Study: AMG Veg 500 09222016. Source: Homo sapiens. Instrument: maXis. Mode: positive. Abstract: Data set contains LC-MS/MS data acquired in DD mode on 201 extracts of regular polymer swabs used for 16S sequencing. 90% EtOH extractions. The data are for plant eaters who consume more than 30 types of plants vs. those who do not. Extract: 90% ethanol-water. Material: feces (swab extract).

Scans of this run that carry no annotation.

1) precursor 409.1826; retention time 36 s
409.183:1000 407.189:891 374.165:9 351.201:10 350.188:14 349.184:69 250.112:10 249.053:10 247.147:10 212.011:10
105.072:11

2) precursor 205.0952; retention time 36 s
205.094:366 189.076:71 188.070:1000 188.043:43 186.148:53 170.059:101 169.088:40 163.940:75 163.024:46 146.058:437
145.936:47 145.139:48 144.079:65 143.076:104 142.062:137 139.049:55 132.081:93 130.064:187 127.071:43 118.943:48
118.062:155 115.053:93

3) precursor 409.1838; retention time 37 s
409.183:863 407.188:1000 407.122:11 350.199:10 349.182:138 263.090:11 212.073:10 208.948:14 161.085:10 108.129:11

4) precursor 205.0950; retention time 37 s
195.052:39 192.061:40 188.070:1000 186.954:38 181.015:46 170.060:61 161.064:105 160.077:59 146.060:420 145.017:81
143.077:115 142.066:54 137.011:76 136.038:50 132.082:62 130.064:66 119.064:37 118.066:299 117.055:70 116.058:43
115.055:125 87.079:56

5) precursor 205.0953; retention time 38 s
189.074:47 188.070:1000 181.950:69 181.043:60 178.048:31 170.059:55 163.031:51 161.068:98 160.096:59 160.077:52
159.092:98 146.060:301 145.018:48 144.078:143 143.073:144 142.068:64 132.081:131 130.062:79 126.042:39 118.999:50
118.064:169 91.055:51

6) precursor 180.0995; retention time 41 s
180.102:1000 168.034:105 157.965:127 157.109:90 155.050:86 138.090:49 136.073:52 121.996:139 87.043:120 86.096:124

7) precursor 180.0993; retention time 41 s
180.101:1000 175.984:98 170.967:165 167.037:169 166.025:157 163.149:165 163.046:161 161.085:102 157.975:118 155.975:118
148.082:149 144.101:90 140.011:188 134.971:78 133.027:71 129.977:125 122.042:200 97.969:125

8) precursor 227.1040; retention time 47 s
227.105:1000 225.076:49 221.074:48 207.050:71 205.090:39 205.039:52 204.967:92 181.948:32 181.077:47 181.038:72
175.991:36 164.111:37 163.027:61 161.062:102 158.987:33 148.057:114 146.961:36 145.015:47 135.991:37 135.049:32
128.939:51 107.039:32

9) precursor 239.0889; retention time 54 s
239.088:1000 234.031:56 222.076:223 221.048:93 215.059:109 211.094:53 195.996:59 175.075:96 170.087:98 166.120:53
150.967:51 150.060:88 148.113:69 136.915:85 123.113:51 100.987:40

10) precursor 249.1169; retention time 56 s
249.118:1000 231.076:23 227.104:66 225.061:62 209.065:27 207.054:103 205.091:28 201.089:23 189.050:22 183.080:29
182.040:26 181.038:79 175.086:28 167.052:28 163.027:110 161.064:29 139.051:22 137.016:32 132.008:25 116.988:36
84.960:38 81.036:20

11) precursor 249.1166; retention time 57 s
249.117:1000 236.735:36 227.105:62 226.062:48 207.054:152 206.994:29 205.089:29 192.095:28 187.089:32 183.078:66
181.041:34 181.020:47 174.070:29 164.931:33 163.029:83 161.062:44 152.058:35 148.056:30 139.056:37 126.053:28
119.001:34 96.082:34

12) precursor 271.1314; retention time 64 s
271.130:1000 269.094:158 227.208:169 225.065:150 221.253:158 211.204:192 207.058:131 205.142:142 189.051:185 184.079:154
181.040:127 180.102:181 180.021:150 176.025:135 174.076:158 161.093:200 161.065:215 140.067:123 131.048:135 118.996:138
109.104:154 100.073:192
